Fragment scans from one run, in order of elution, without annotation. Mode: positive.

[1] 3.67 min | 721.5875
721.593=100;89.057=5;60.057=2;438.987=2;387.280=2;624.393=1;59.069=1;99.115=1;623.377=1

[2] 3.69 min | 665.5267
665.532=100;181.017=1;636.551=1;661.425=1

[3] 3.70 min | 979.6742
979.681=100;695.417=7;476.280=1;938.141=1;696.391=1;590.515=1;198.112=1

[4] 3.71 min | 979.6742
979.682=100;695.410=20;696.417=5;697.424=2;215.141=1;535.782=1;593.350=1;317.134=1;872.729=1;169.047=1;546.171=1;713.409=1;417.217=1;797.533=1;665.546=1;975.445=1

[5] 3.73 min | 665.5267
665.529=100;608.405=3;385.137=2;441.207=2;57.070=2;609.385=1;605.448=1;661.515=1;662.823=1;497.284=1;663.446=1

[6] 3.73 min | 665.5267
665.532=100;553.326=13;609.395=11;610.398=5;552.319=4;495.244=4;425.002=3;648.568=2;497.268=2;608.385=2;498.256=2;496.266=2;554.343=1;553.513=1

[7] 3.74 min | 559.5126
559.517=100;283.274=2

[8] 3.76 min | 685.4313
685.439=100;565.136=1

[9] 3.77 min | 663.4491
495.266=100;439.205=42;496.267=41;57.070=27;383.139=18;440.208=16;551.329=14;327.077=13;552.333=10;497.272=8;441.209=4;251.051=3;495.459=2;607.381=2

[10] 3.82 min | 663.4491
495.265=100;439.202=58;496.266=41;383.138=17;440.204=17;551.329=16;57.069=14;327.082=9;552.339=6;384.143=5;267.190=5;328.076=2;497.276=2;462.694=2;387.398=2

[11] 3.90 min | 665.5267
665.533=100;609.412=2;609.384=2

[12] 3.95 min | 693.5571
693.563=100;102.135=3;130.160=3

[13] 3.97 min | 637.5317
74.096=100;637.536=62;310.310=18;309.319=10;311.312=9;327.331=9;165.161=8;75.100=7;103.129=7;324.317=5;239.255=5;322.357=5;195.102=5;141.067=4;341.301=4;107.085=4;60.051=4;537.259=4;132.097=4;474.338=4;172.131=4;312.293=4;282.274=4;189.115=4;86.093=3;551.570=3;374.865=3;99.078=3;602.524=3;219.178=3;534.328=3;565.316=3;552.350=3;565.562=2;103.043=2;87.100=2

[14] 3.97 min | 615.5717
615.579=100;204.119=4;86.061=4;584.828=3;436.419=3;100.075=3;613.480=2;321.167=2;569.943=2;613.095=1;611.380=1;612.735=1;599.066=1;581.325=1;599.455=1;447.811=1

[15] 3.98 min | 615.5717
615.579=100;57.031=82;242.289=78;91.053=76;159.116=70;254.029=59;74.094=53;573.368=52;102.126=44;328.761=44;387.224=41;376.260=30;377.287=28;404.324=28;306.303=25;601.564=23;525.232=20;241.200=18;525.144=13;490.531=12;72.079=11;311.298=8;377.253=8;170.075=7;316.247=6;242.838=6;515.875=6;485.443=6;130.164=4;416.788=3

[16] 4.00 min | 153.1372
153.140=100;95.011=9;73.077=3;97.028=3;67.015=3;96.016=3;108.084=2;58.070=2;84.047=2;69.036=2;84.084=1;125.119=1;120.055=1;111.094=1

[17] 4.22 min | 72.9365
72.938=100;56.942=33;55.934=27

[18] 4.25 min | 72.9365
72.936=100;55.933=35;57.942=14

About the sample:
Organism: Antarctic bacteria
Instrument: Agilent QTOF
Study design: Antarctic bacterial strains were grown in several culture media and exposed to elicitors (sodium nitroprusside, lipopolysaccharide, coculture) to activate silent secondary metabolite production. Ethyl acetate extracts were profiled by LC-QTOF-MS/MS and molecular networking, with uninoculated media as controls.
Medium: ISP4
Treatment: untreated control
Dataset: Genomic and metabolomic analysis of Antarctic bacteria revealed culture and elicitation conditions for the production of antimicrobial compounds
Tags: Metabolome, Antarctic, Bacteria
